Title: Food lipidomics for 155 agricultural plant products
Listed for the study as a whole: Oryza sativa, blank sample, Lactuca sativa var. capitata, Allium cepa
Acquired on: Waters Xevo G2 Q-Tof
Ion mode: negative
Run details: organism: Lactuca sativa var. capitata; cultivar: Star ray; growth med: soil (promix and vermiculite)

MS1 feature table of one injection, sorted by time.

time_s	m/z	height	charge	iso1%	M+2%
25	134.987	3.1e2	-	-	-
26	106.041	1.7e2	-	-	-
26	210.952	5.4e2	-	-	-
26	322.719	2.1e2	-	-	-
26	341.051	2.7e2	-	-	-
26	327.218	3.6e2	-	-	-
26	168.883	1.8e2	-	-	-
27	230.764	3.0e2	-	-	-
27	219.846	2.2e2	-	-	-
27	228.979	2.1e2	-	-	-
27	160.836	4.7e2	-	-	-
28	144.882	1.7e2	-	-	-
28	232.765	1.9e2	-	-	-
28	210.952	5.7e2	-	-	-
28	136.862	3.2e2	-	-	-
28	180.928	4.4e2	-	-	-
29	214.154	4.7e2	-	-	-
29	320.723	3.0e2	-	-	-
29	137.009	2.6e2	-	-	-
29	109.041	6.4e2	-	-	-
29	205.934	1.8e2	-	-	-
29	162.839	4.8e2	-	-	-
29	182.922	4.1e2	-	-	-
30	180.923	6.1e2	-	-	-
30	234.767	2.2e2	-	-	-
30	322.715	2.2e2	-	-	-
30	256.953	3.6e2	-	-	-
30	166.910	1.6e2	-	-	-
31	219.845	3.1e2	-	-	-
31	141.867	3.0e2	-	-	-
31	112.997	1.9e2	-	-	-
31	160.842	5.7e2	-	-	-
31	239.065	3.1e2	-	-	-
31	144.883	2.1e2	-	-	-
31	137.007	3.0e2	-	-	-
32	164.833	1.9e2	-	-	-
32	143.867	1.9e2	-	-	-
33	187.861	4.9e2	-	-	-
33	256.955	2.9e2	-	-	-
33	206.974	2.9e2	-	-	-
33	137.009	1.8e2	-	-	-
33	106.040	1.8e2	-	-	-
34	134.867	4.4e2	-	-	-
34	239.069	2.1e2	-	-	-
34	276.741	1.9e2	-	-	-
35	203.939	2.1e2	-	-	-
35	210.951	6.4e2	-	-	-
35	320.717	3.3e2	-	-	-
35	109.043	4.6e2	-	-	-
35	256.959	2.2e2	-	-	-
36	322.719	3.9e2	-	-	-
36	223.799	2.8e2	-	-	-
36	197.811	2.3e2	-	-	-
36	221.839	2.2e2	-	-	-
36	341.044	1.8e2	-	-	-
37	143.865	4.2e2	-	-	-
37	184.951	2.0e2	-	-	-
37	182.837	2.0e2	-	-	-
37	295.047	1.6e2	-	-	-
37	195.811	1.9e2	-	-	-
38	276.740	2.1e2	-	-	-
38	134.865	4.5e2	-	-	-
39	187.859	4.2e2	-	-	-
39	168.883	1.9e2	-	-	-
39	322.715	1.7e2	-	-	-
39	144.878	1.9e2	-	-	-
39	184.922	1.6e2	-	-	-
39	180.925	4.5e2	-	-	-
40	162.838	4.0e2	-	-	-
40	106.043	2.0e2	-	-	-
40	160.840	6.0e2	-	-	-
40	142.880	2.5e2	-	-	-
40	219.846	4.0e2	-	-	-
40	195.810	1.7e2	-	-	-
40	324.710	1.5e2	-	-	-
41	293.175	3.7e2	-	-	-
41	236.106	1.7e2	-	-	-
42	180.841	6.9e2	-	-	-
42	320.719	3.2e2	-	-	-
42	205.938	2.0e2	-	-	-
42	206.973	4.3e2	-	-	-
42	293.171	3.5e2	-	-	-
42	136.862	3.1e2	-	-	-
42	144.883	2.7e2	-	-	-
43	219.843	3.9e2	-	-	-
43	132.870	2.7e2	-	-	-
43	144.880	1.5e2	-	-	-
44	187.859	6.8e2	-	-	-
44	180.922	5.6e2	-	-	-
44	143.865	3.5e2	-	-	-
44	120.057	1.6e2	-	-	-
44	210.952	6.2e2	-	-	-
44	189.858	3.2e2	-	-	-
44	102.947	1.8e2	-	-	-
44	299.007	1.7e2	-	-	-
45	320.715	3.7e2	-	-	-
45	141.868	2.9e2	-	-	-
45	182.921	4.6e2	-	-	-
45	322.715	1.9e2	-	-	-
45	109.040	5.1e2	-	-	-
46	322.708	2.3e2	-	-	-
46	168.885	1.7e2	-	-	-
46	214.880	2.4e2	-	-	-
46	137.037	2.2e2	-	-	-
46	134.034	1.8e2	-	-	-
47	253.003	2.0e2	-	-	-
47	160.843	5.8e2	-	-	-
48	141.870	3.3e2	-	-	-
48	132.869	2.9e2	-	-	-
48	168.890	1.9e2	-	-	-
48	203.940	1.6e2	-	-	-
48	112.999	2.1e2	-	-	-
48	195.810	1.7e2	-	-	-
48	162.841	4.0e2	-	-	-
49	162.837	4.3e2	-	-	-
49	144.882	2.2e2	-	-	-
49	141.866	3.1e2	-	-	-
49	180.839	5.8e2	-	-	-
49	178.978	4.0e2	-	-	-
49	210.949	5.8e2	-	-	-
50	132.866	2.4e2	-	-	-
50	136.865	2.5e2	-	-	-
50	141.871	3.9e2	-	-	-
51	180.924	4.9e2	-	-	-
51	322.713	3.1e2	-	-	-
51	214.881	2.8e2	-	-	-
51	134.034	1.6e2	-	-	-
51	206.976	4.0e2	-	-	-
51	164.835	1.9e2	-	-	-
51	341.044	2.0e2	-	-	-
51	146.967	1.7e2	-	-	-
52	291.197	2.5e2	-	-	-
52	136.860	2.3e2	-	-	-
52	170.881	1.6e2	-	-	-
52	182.919	4.5e2	-	-	-
52	180.842	4.4e2	-	-	-
52	109.041	4.2e2	-	-	-
52	197.812	2.3e2	-	-	-
52	320.717	2.2e2	-	-	-
53	210.954	4.6e2	-	-	-
53	122.895	1.7e2	-	-	-
53	219.845	4.0e2	-	-	-
54	168.891	4.1e2	-	-	-
54	178.977	2.7e2	-	-	-
54	295.043	2.1e2	-	-	-
54	256.960	2.0e2	-	-	-
54	297.156	1.6e2	-	-	-
55	299.001	3.0e2	-	-	-
55	239.070	3.0e2	-	-	-
55	203.941	1.6e2	-	-	-
55	142.881	2.6e2	-	-	-
55	123.057	1.9e2	-	-	-
56	671.472	2.2e2	-	-	-
56	210.951	5.8e2	-	-	-
56	109.038	5.5e2	-	-	-
56	164.835	2.9e2	-	-	-
56	228.969	1.9e2	-	-	-
56	141.865	2.8e2	-	-	-
56	292.197	1.6e2	-	-	-
56	162.837	5.2e2	-	-	-
56	693.452	1.8e2	-	-	-
57	291.197	5.8e2	-	-	-
57	197.808	3.2e2	-	-	-
57	320.721	3.1e2	-	-	-
57	123.050	2.0e2	-	-	-
58	132.868	3.8e2	-	-	-
58	137.008	3.3e2	-	-	-
58	299.003	1.6e2	-	-	-
58	160.840	4.7e2	-	-	-
58	214.872	2.1e2	-	-	-
58	206.971	2.7e2	-	-	-
59	180.922	4.6e2	-	-	-
59	219.843	2.5e2	-	-	-
59	221.842	2.4e2	-	-	-
59	143.862	2.1e2	-	-	-
59	265.147	4.0e2	1	28	-
59	322.710	2.6e2	-	-	-
60	180.926	4.1e2	-	-	-
60	142.883	2.3e2	-	-	-
61	219.846	6.3e2	-	-	-
61	189.862	4.7e2	-	-	-
61	341.047	2.8e2	-	-	-
61	143.866	2.5e2	-	-	-
62	160.844	3.4e2	-	-	-
62	197.802	1.5e2	-	-	-
62	178.978	2.4e2	-	-	-
62	261.896	1.9e2	-	-	-
62	221.840	1.8e2	-	-	-
62	164.836	1.9e2	-	-	-
62	214.878	1.8e2	-	-	-
63	141.871	3.3e2	-	-	-
63	109.046	2.2e2	-	-	-
63	324.719	1.6e2	-	-	-
64	341.053	1.6e2	-	-	-
64	320.725	2.1e2	-	-	-
65	322.716	2.9e2	-	-	-
65	180.922	6.9e2	-	-	-
65	219.848	3.1e2	-	-	-
65	124.046	2.3e2	-	-	-
65	132.867	3.2e2	-	-	-
66	210.952	5.3e2	-	-	-
66	178.977	2.6e2	-	-	-
66	195.810	2.3e2	-	-	-
66	206.972	2.4e2	-	-	-
67	142.880	2.6e2	-	-	-
67	144.878	3.1e2	-	-	-
67	164.834	2.0e2	-	-	-
67	295.042	1.7e2	-	-	-
68	144.883	2.8e2	-	-	-
69	182.919	3.2e2	-	-	-
69	197.808	2.2e2	-	-	-
69	299.003	1.6e2	-	-	-
70	189.857	4.8e2	-	-	-
70	210.947	4.7e2	-	-	-
70	256.950	1.8e2	-	-	-
70	141.868	4.6e2	-	-	-
70	132.873	3.3e2	-	-	-
70	293.215	3.2e2	-	-	-
70	320.717	3.1e2	-	-	-
70	123.058	1.9e2	-	-	-
70	134.865	3.4e2	-	-	-
71	219.844	3.4e2	-	-	-
71	144.879	2.8e2	-	-	-
71	221.842	2.5e2	-	-	-
71	146.961	2.6e2	-	-	-
71	214.878	1.6e2	-	-	-
71	178.975	2.0e2	-	-	-
71	206.969	1.8e2	-	-	-
71	136.862	2.1e2	-	-	-
71	341.046	1.6e2	-	-	-
71	324.712	1.5e2	-	-	-
72	221.836	2.3e2	-	-	-
73	137.009	2.3e2	-	-	-
73	180.837	4.5e2	-	-	-
73	195.815	2.8e2	-	-	-
73	142.881	2.2e2	-	-	-
74	162.839	5.3e2	-	-	-
74	722.379	1.9e2	-	-	-
74	144.882	1.6e2	-	-	-
74	210.950	5.7e2	-	-	-
74	168.886	3.0e2	-	-	-
74	180.921	2.4e2	-	-	-
75	143.864	4.5e2	-	-	-
75	132.866	3.0e2	-	-	-
75	141.872	2.6e2	-	-	-
75	320.714	2.4e2	-	-	-
75	252.998	3.2e2	-	-	-
75	313.170	2.5e2	-	-	-
75	341.051	2.5e2	-	-	-
75	164.832	2.0e2	-	-	-
75	197.810	1.6e2	-	-	-
75	312.172	5.7e2	-	-	-
76	675.357	4.2e2	-	-	-
76	295.041	2.1e2	-	-	-
76	182.924	3.0e2	-	-	-
76	167.878	2.2e2	-	-	-
76	106.040	2.1e2	-	-	-
76	322.716	3.7e2	-	-	-
76	141.868	3.7e2	-	-	-
76	722.369	3.0e2	-	-	-
76	219.844	3.0e2	-	-	-
77	109.039	5.1e2	-	-	-
77	313.162	2.4e2	-	-	-
77	256.956	1.9e2	-	-	-
77	143.862	2.9e2	-	-	-
77	219.850	2.2e2	-	-	-
77	132.871	1.9e2	-	-	-
77	180.919	4.9e2	-	-	-
77	711.336	1.9e2	-	-	-
77	474.263	1.6e2	-	-	-
78	189.860	3.1e2	-	-	-
78	210.950	4.8e2	-	-	-
78	322.721	3.9e2	-	-	-
78	187.873	3.3e2	-	-	-
78	341.044	2.1e2	-	-	-
79	142.879	1.9e2	-	-	-
80	320.719	2.6e2	-	-	-
80	722.372	2.5e2	-	-	-
81	182.920	3.4e2	-	-	-
81	322.714	2.5e2	-	-	-
81	695.470	2.0e2	-	-	-
81	187.858	6.3e2	-	-	-
81	221.843	4.2e2	-	-	-
81	132.866	2.1e2	-	-	-
81	168.892	1.6e2	-	-	-
81	693.447	3.5e2	-	-	-
82	276.737	1.6e2	-	-	-
82	123.054	1.6e2	-	-	-
82	187.861	5.2e2	-	-	-
82	162.836	4.7e2	-	-	-
82	134.864	3.5e2	-	-	-
82	197.805	2.4e2	-	-	-
83	164.839	2.8e2	-	-	-
83	219.841	2.2e2	-	-	-
83	182.919	3.5e2	-	-	-
83	168.888	2.8e2	-	-	-
83	142.881	2.1e2	-	-	-
83	256.954	1.7e2	-	-	-
84	325.186	3.4e2	-	-	-
84	671.469	2.2e2	-	-	-
84	141.869	5.4e2	-	-	-
85	109.040	5.6e2	-	-	-
85	197.811	2.1e2	-	-	-
86	164.834	3.9e2	-	-	-
86	255.824	1.9e2	-	-	-
86	206.972	1.7e2	-	-	-
86	474.271	4.5e2	-	-	-
86	221.846	3.6e2	-	-	-
86	134.868	2.4e2	-	-	-
86	214.882	1.8e2	-	-	-
86	146.937	1.7e2	-	-	-
86	132.865	5.3e2	-	-	-
86	168.888	3.1e2	-	-	-
86	474.262	2.6e2	-	-	-
87	293.183	3.0e2	-	-	-
87	199.808	1.8e2	-	-	-
87	481.260	1.6e2	-	-	-
87	210.946	3.7e2	-	-	-
87	206.979	1.8e2	-	-	-
88	257.174	4.9e2	-	-	-
88	671.464	2.4e2	-	-	-
88	293.174	2.4e2	-	-	-
88	144.881	2.2e2	-	-	-
89	295.223	2.2e2	-	-	-
89	182.918	1.7e2	-	-	-
89	551.277	2.8e2	-	-	-
89	550.286	2.6e2	-	-	-
89	219.846	3.7e2	-	-	-
90	195.812	4.3e2	-	-	-
90	187.859	6.0e2	-	-	-
90	551.286	4.0e2	-	-	-
90	839.504	2.7e2	-	-	-
90	256.959	1.6e2	-	-	-
90	322.712	2.5e2	-	-	-
90	253.001	2.5e2	-	-	-
90	210.948	4.1e2	-	-	-
90	187.863	3.6e2	-	-	-
90	180.920	3.2e2	-	-	-
90	613.226	2.2e2	-	-	-
90	136.051	1.8e2	-	-	-
91	197.810	4.8e2	-	-	-
91	277.221	3.9e2	-	-	-
91	189.856	3.3e2	-	-	-
91	180.924	2.7e2	-	-	-
91	199.807	2.2e2	-	-	-
91	206.973	2.0e2	-	-	-
91	318.717	2.0e2	-	-	-
91	134.862	4.0e2	-	-	-
91	693.440	2.4e2	-	-	-
92	170.882	1.6e2	-	-	-
92	178.974	3.2e2	-	-	-
92	561.310	2.6e2	-	-	-
93	106.039	1.9e2	-	-	-
93	219.847	4.7e2	-	-	-
93	550.277	3.2e2	-	-	-
93	195.814	3.2e2	-	-	-
94	143.863	2.7e2	-	-	-
94	341.049	2.4e2	-	-	-
94	671.466	2.2e2	-	-	-
94	206.972	2.1e2	-	-	-
94	695.484	2.4e2	-	-	-
94	182.922	1.7e2	-	-	-
95	322.714	3.1e2	-	-	-
95	219.846	4.0e2	-	-	-
95	576.306	6.4e2	-	-	-
95	143.867	2.3e2	-	-	-
95	552.276	1.9e2	-	-	-
96	134.867	2.7e2	-	-	-
96	106.040	2.2e2	-	-	-
96	561.331	4.4e2	-	-	-
96	277.213	3.1e2	-	-	-
96	144.880	4.3e2	-	-	-
96	326.185	3.6e2	-	-	-
96	564.329	2.6e2	-	-	-
96	252.998	1.9e2	-	-	-
97	187.860	5.2e2	-	-	-
97	132.867	2.6e2	-	-	-
97	203.936	1.8e2	-	-	-
97	162.839	6.1e2	-	-	-
97	195.811	3.4e2	-	-	-
97	693.445	3.1e2	-	-	-
97	180.918	2.9e2	-	-	-
97	477.281	1.8e2	-	-	-
97	164.834	1.9e2	-	-	-
97	206.972	2.9e2	-	-	-
97	137.007	2.8e2	-	-	-
98	256.956	2.7e2	-	-	-
98	219.852	2.2e2	-	-	-
98	483.277	1.7e2	-	-	-
98	146.937	1.7e2	-	-	-
99	187.855	6.8e2	-	-	-
99	339.203	2.9e2	-	-	-
99	322.712	2.4e2	-	-	-
99	447.245	2.0e2	-	-	-
99	143.866	2.6e2	-	-	-
99	565.333	1.9e2	-	-	-
100	109.040	4.8e2	-	-	-
100	197.803	3.4e2	-	-	-
100	195.811	2.4e2	-	-	-
100	164.838	1.8e2	-	-	-
